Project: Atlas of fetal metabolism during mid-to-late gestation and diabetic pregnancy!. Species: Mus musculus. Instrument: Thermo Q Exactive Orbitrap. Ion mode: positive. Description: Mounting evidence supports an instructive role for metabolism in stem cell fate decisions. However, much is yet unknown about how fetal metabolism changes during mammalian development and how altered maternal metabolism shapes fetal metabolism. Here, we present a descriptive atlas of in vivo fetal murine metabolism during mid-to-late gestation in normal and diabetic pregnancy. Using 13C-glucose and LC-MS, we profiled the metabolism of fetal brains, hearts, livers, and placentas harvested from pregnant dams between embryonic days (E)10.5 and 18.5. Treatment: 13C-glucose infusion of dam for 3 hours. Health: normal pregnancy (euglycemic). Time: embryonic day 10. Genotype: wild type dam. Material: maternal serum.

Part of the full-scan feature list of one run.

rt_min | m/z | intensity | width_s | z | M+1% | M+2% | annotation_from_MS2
1.32 | 118.0861 | 4.8e5 | 53 | - | - | - |
1.37 | 590.3580 | 1.8e6 | 9 | - | - | - |
1.37 | 509.2777 | 6.8e5 | 23 | - | - | - |
1.42 | 532.3529 | 2.4e6 | 12 | 1 | 38 | - |
1.42 | 973.5828 | 1.6e6 | 12 | 1 | 70 | 23 |
1.42 | 990.6096 | 1.3e6 | 12 | - | - | - |
1.42 | 290.1878 | 9.7e5 | 17 | 3 | 66 | - |
1.42 | 384.5805 | 6.6e5 | 15 | 3 | 66 | - |
1.42 | 359.4813 | 4.6e5 | 12 | - | - | - |
1.47 | 504.3217 | 1.4e8 | 18 | 1 | 33 | 5 |
1.47 | 654.3291 | 1.8e7 | 14 | 1 | 38 | 7 |
1.47 | 487.2947 | 3.6e6 | 18 | 1 | 34 | - |
1.47 | 389.2521 | 2.7e6 | 17 | 3 | 58 | - |
1.47 | 294.8597 | 2.2e6 | 14 | 3 | 58 | - |
1.47 | 263.6832 | 1.7e6 | 12 | - | - | - |
1.47 | 904.5871 | 1.7e6 | 20 | 1 | 51 | - |
1.47 | 638.3342 | 1.5e6 | 17 | - | - | - |
1.47 | 334.4772 | 1.4e6 | 14 | - | - | - |
1.47 | 637.3010 | 1.3e6 | 12 | - | - | - |
1.47 | 292.1908 | 1.2e6 | 12 | - | - | - |
1.47 | 363.2361 | 1.1e6 | 14 | - | - | - |
1.47 | 334.7282 | 1.1e6 | 12 | - | - | - |
1.47 | 292.4416 | 1.1e6 | 14 | - | - | - |
1.47 | 72.7027 | 1.0e6 | 14 | - | - | - |
1.47 | 362.9854 | 1.0e6 | 14 | - | - | - |
1.47 | 672.3394 | 9.4e5 | 20 | - | - | - |
1.47 | 434.7782 | 9.2e5 | 17 | 2 | 44 | - |
1.47 | 801.5489 | 8.1e5 | 14 | - | - | - |
1.47 | 540.4239 | 5.8e5 | 17 | - | - | - |
1.47 | 483.6442 | 5.7e5 | 20 | - | - | - |
1.47 | 350.2053 | 4.2e5 | 28 | - | - | - |
1.52 | 758.5661 | 1.9e7 | 22 | 1 | 48 | 23 | PC 34:2, C42H80NO8P [M+H]+
1.52 | 806.5658 | 1.4e7 | 19 | 1 | 46 | 25 | PC 38:6, C46H80NO8P [M+H]+
1.52 | 768.5656 | 1.3e7 | 19 | 1 | 54 | 16 |
1.52 | 782.5660 | 9.8e6 | 22 | 1 | 50 | - |
1.52 | 810.5972 | 8.8e6 | 22 | 1 | 47 | 19 | PC 38:4, C46H84NO8P [M+H]+
1.52 | 786.5974 | 7.1e6 | 25 | 1 | 50 | 16 | PC 36:2, C44H84NO8P [M+H]+
1.52 | 834.5970 | 6.2e6 | 19 | 1 | 55 | 18 |
1.52 | 384.7704 | 5.8e6 | 19 | 2 | 42 | - |
1.52 | 300.1974 | 4.1e6 | 25 | 2 | 40 | - |
1.52 | 918.5732 | 3.7e6 | 17 | 1 | 51 | 17 |
1.52 | 256.8494 | 3.6e6 | 17 | 3 | 52 | - |
1.52 | 441.7860 | 2.7e6 | 20 | 2 | 52 | - |
1.52 | 351.2417 | 2.6e6 | 17 | 3 | 72 | - |
1.52 | 526.3590 | 1.4e6 | 14 | 2 | 92 | - |
1.52 | 756.5507 | 1.3e6 | 17 | 1 | 30 | - |
1.52 | 583.3748 | 1.2e6 | 20 | 2 | 63 | - |
1.52 | 832.5810 | 1.1e6 | 22 | 1 | 41 | - |
1.52 | 84.2845 | 1.0e6 | 19 | - | - | - |
1.52 | 445.6340 | 8.3e5 | 23 | 3 | 108 | - |
1.52 | 89.6177 | 6.8e5 | 17 | - | - | - |
1.52 | 85.3955 | 6.6e5 | 17 | - | - | - |
1.52 | 327.3356 | 6.0e5 | 66 | - | - | - |
1.52 | 772.5819 | 5.5e5 | 19 | - | - | - |
1.52 | 902.5780 | 5.5e5 | 8 | - | - | - |
1.52 | 557.5021 | 5.1e5 | 34 | - | - | - |
1.52 | 90.0656 | 4.6e5 | 19 | - | - | - |
1.52 | 86.9511 | 4.4e5 | 19 | - | - | - |
1.52 | 336.5663 | 4.4e5 | 31 | - | - | - |
1.57 | 310.3089 | 3.6e6 | 28 | 1 | 26 | - |
1.57 | 591.5795 | 3.3e6 | 25 | 1 | 54 | 17 |
1.57 | 766.5499 | 3.3e6 | 19 | 1 | 57 | - |
1.57 | 282.3992 | 2.3e6 | 22 | - | - | - |
1.57 | 282.3083 | 1.5e6 | 17 | - | - | - |
1.57 | 282.2429 | 1.3e6 | 16 | - | - | - |
1.57 | 780.5509 | 1.1e6 | 22 | 1 | 45 | - |
1.57 | 599.3877 | 1.0e6 | 22 | - | - | - |
1.57 | 916.5573 | 8.4e5 | 19 | 1 | 55 | - |
1.57 | 589.5638 | 8.3e5 | 22 | 1 | 35 | - |
1.57 | 91.2863 | 6.8e5 | 11 | - | - | - |
1.57 | 280.2282 | 6.3e5 | 16 | - | - | - |
1.57 | 280.2938 | 6.2e5 | 16 | - | - | - |
1.57 | 730.4174 | 5.8e5 | 14 | - | - | - |
1.57 | 451.1626 | 5.6e5 | 19 | - | - | - |
1.57 | 667.9474 | 5.4e5 | 17 | - | - | - |
1.57 | 322.1921 | 5.0e5 | 17 | - | - | - |
1.57 | 71.0849 | 4.8e5 | 22 | - | - | - |
1.57 | 325.3198 | 4.5e5 | 36 | - | - | - |
1.57 | 84.3959 | 4.1e5 | 17 | - | - | - |
1.61 | 282.2777 | 6.5e8 | 28 | 1 | 20 | 2 |
1.61 | 563.5485 | 3.4e8 | 25 | 1 | 38 | 8 |
1.61 | 284.2933 | 9.0e6 | 31 | 1 | 24 | - |
1.61 | 566.5681 | 4.9e6 | 25 | 1 | 25 | - |
1.61 | 265.2514 | 3.6e6 | 28 | 1 | 22 | - |
1.61 | 466.1735 | 3.2e6 | 19 | 1 | 17 | - |
1.61 | 293.1895 | 1.8e6 | 31 | 2 | 46 | - |
1.61 | 280.2753 | 1.3e6 | 25 | - | - | - |
1.61 | 468.1890 | 1.0e6 | 22 | - | - | - |
1.61 | 416.2260 | 7.3e5 | 19 | - | - | - |
1.61 | 140.8853 | 7.1e5 | 25 | - | - | - |
1.61 | 564.7042 | 7.0e5 | 22 | - | - | - |
1.61 | 280.1979 | 6.9e5 | 16 | - | - | - |
1.61 | 561.5784 | 6.6e5 | 25 | - | - | - |
1.61 | 72.0438 | 5.6e5 | 11 | - | - | - |
1.61 | 579.5434 | 5.0e5 | 14 | - | - | - |
1.61 | 742.5502 | 4.9e5 | 28 | - | - | - |
1.61 | 212.2000 | 4.4e5 | 36 | - | - | - |
1.66 | 280.2624 | 3.1e8 | 28 | 1 | 19 | 1 |
1.66 | 561.5331 | 1.2e8 | 25 | 1 | 40 | - |
1.66 | 537.5333 | 4.5e7 | 25 | 1 | 37 | 7 | C34H69N2O2+
